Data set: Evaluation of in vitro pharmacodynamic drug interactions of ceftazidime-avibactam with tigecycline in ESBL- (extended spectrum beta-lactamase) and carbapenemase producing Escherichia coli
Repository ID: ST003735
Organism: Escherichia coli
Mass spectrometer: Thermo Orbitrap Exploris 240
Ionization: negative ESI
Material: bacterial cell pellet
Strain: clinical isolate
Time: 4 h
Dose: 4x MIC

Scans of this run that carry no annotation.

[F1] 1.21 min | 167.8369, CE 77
strong (>30%) at m/z 132.868.
weak (<10%) at m/z 44.124	79.918	86.692	138.720	157.300	167.838.

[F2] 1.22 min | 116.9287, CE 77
strong (>30%) at m/z 99.926	116.929.
weak (<10%) at m/z 90.010.

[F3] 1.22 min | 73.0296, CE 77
strong (>30%) at m/z 73.030.

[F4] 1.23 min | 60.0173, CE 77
strong (>30%) at m/z 60.017.
weak (<10%) at m/z 59.014	59.985.

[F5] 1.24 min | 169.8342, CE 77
strong (>30%) at m/z 132.868	134.866.
medium (10-30%) at m/z 169.834.
weak (<10%) at m/z 63.061	82.961	143.037.

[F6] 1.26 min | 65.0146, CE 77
strong (>30%) at m/z 65.015.
weak (<10%) at m/z 64.007.

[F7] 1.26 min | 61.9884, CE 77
strong (>30%) at m/z 61.988.
weak (<10%) at m/z 45.994.

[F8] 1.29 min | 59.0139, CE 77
strong (>30%) at m/z 59.014.
medium (10-30%) at m/z 55.712.

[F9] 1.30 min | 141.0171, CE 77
strong (>30%) at m/z 59.014.
weak (<10%) at m/z 40.961	114.010.

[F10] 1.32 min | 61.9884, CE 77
strong (>30%) at m/z 61.988.
weak (<10%) at m/z 45.994.

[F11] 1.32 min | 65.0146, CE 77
strong (>30%) at m/z 65.015.
weak (<10%) at m/z 64.007.

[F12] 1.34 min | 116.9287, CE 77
strong (>30%) at m/z 99.926	116.929.
weak (<10%) at m/z 73.030	90.010.

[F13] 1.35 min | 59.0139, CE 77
strong (>30%) at m/z 59.014.
medium (10-30%) at m/z 45.797.

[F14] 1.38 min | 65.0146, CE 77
strong (>30%) at m/z 65.015.
weak (<10%) at m/z 64.007.

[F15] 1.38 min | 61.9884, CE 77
strong (>30%) at m/z 61.988.
weak (<10%) at m/z 45.994.

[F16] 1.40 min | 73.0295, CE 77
strong (>30%) at m/z 73.030.
weak (<10%) at m/z 56.401.

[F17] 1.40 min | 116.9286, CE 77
strong (>30%) at m/z 99.926	116.929.
weak (<10%) at m/z 73.030	90.010	90.107.

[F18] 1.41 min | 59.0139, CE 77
strong (>30%) at m/z 59.014.
medium (10-30%) at m/z 45.113.

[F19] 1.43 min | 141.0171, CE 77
strong (>30%) at m/z 59.014.
weak (<10%) at m/z 49.924	96.039	114.011.

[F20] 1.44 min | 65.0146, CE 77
strong (>30%) at m/z 65.015.
weak (<10%) at m/z 64.007.

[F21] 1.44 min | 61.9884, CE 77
strong (>30%) at m/z 61.988.
weak (<10%) at m/z 45.994.

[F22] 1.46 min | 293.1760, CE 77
strong (>30%) at m/z 220.147	221.155	236.106.
weak (<10%) at m/z 71.014	96.960	148.053	192.116	193.160	218.094	274.881	293.178.

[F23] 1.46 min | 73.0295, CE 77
strong (>30%) at m/z 73.030.
weak (<10%) at m/z 42.989.

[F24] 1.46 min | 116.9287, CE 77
strong (>30%) at m/z 99.926	116.929.
weak (<10%) at m/z 65.014	90.010.

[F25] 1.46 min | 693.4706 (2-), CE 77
strong (>30%) at m/z 227.202	255.233.
medium (10-30%) at m/z 693.472.
weak (<10%) at m/z 152.996	171.007	209.023	227.032	241.218	253.217	254.221	281.251	391.226	465.266	483.273.

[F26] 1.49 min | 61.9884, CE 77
strong (>30%) at m/z 61.988.
weak (<10%) at m/z 45.994.

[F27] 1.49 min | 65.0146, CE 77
strong (>30%) at m/z 65.015.
weak (<10%) at m/z 64.007.

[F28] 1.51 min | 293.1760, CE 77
strong (>30%) at m/z 220.147	221.155	236.106.
weak (<10%) at m/z 71.014	79.957	96.960	136.090	148.053	192.116	193.161	218.094	274.882	293.180.

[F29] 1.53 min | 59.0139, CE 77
strong (>30%) at m/z 42.358	59.014.

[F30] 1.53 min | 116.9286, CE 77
strong (>30%) at m/z 99.926	116.928.
weak (<10%) at m/z 90.010	104.018.

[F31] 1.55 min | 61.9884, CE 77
strong (>30%) at m/z 61.988.
weak (<10%) at m/z 45.994.

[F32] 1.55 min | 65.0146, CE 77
strong (>30%) at m/z 65.015.
weak (<10%) at m/z 64.007.

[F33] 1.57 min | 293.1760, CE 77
strong (>30%) at m/z 220.147	221.155	236.106.
weak (<10%) at m/z 71.014	79.958	96.960	177.092	192.116	193.160	218.096	293.180.

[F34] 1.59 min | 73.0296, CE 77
strong (>30%) at m/z 73.030.
weak (<10%) at m/z 55.001.

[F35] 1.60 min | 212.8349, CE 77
strong (>30%) at m/z 114.936.
medium (10-30%) at m/z 123.902.
weak (<10%) at m/z 56.659	79.488	100.164	178.710	212.836.

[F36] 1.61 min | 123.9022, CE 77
strong (>30%) at m/z 123.902.
medium (10-30%) at m/z 41.015	82.041.
weak (<10%) at m/z 41.998	82.030.

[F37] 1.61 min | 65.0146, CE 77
strong (>30%) at m/z 65.015.
weak (<10%) at m/z 64.007.

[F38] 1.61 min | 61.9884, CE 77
strong (>30%) at m/z 61.988.
weak (<10%) at m/z 45.994.

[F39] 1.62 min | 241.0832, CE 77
strong (>30%) at m/z 128.121	155.106	160.036	197.130.

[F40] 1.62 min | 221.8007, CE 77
strong (>30%) at m/z 123.902.
medium (10-30%) at m/z 221.801.
weak (<10%) at m/z 53.025	57.988.

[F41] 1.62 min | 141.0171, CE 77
strong (>30%) at m/z 59.014.
weak (<10%) at m/z 42.779	52.178	57.399	60.431	63.368	72.597.

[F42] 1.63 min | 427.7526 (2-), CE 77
strong (>30%) at m/z 152.996	255.233.
medium (10-30%) at m/z 267.232	288.183	620.403	828.810.
weak (<10%) at m/z 116.678	143.490	174.881	193.196	282.341.

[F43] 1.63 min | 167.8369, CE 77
strong (>30%) at m/z 132.868.
medium (10-30%) at m/z 167.838.
weak (<10%) at m/z 47.786	64.482	128.888	138.345.

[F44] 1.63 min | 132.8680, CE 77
strong (>30%) at m/z 132.868.
medium (10-30%) at m/z 65.015.
weak (<10%) at m/z 80.005	106.041.

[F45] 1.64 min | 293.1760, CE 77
strong (>30%) at m/z 220.147	221.155	236.106.
weak (<10%) at m/z 60.980	71.014	96.960	136.090	177.093	192.115	193.160	218.094	293.178.

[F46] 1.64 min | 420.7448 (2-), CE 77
strong (>30%) at m/z 152.997	255.234.
medium (10-30%) at m/z 111.486	127.411	362.535.

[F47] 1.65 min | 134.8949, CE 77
strong (>30%) at m/z 134.895.
medium (10-30%) at m/z 99.926.
weak (<10%) at m/z 41.187	46.645	105.599	114.321.

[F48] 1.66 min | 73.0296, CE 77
strong (>30%) at m/z 73.030.

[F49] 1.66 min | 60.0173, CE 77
strong (>30%) at m/z 60.017.
weak (<10%) at m/z 59.986.

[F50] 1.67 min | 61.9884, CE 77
strong (>30%) at m/z 61.988.
weak (<10%) at m/z 45.994.

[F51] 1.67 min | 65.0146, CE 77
strong (>30%) at m/z 65.015.
weak (<10%) at m/z 64.007.
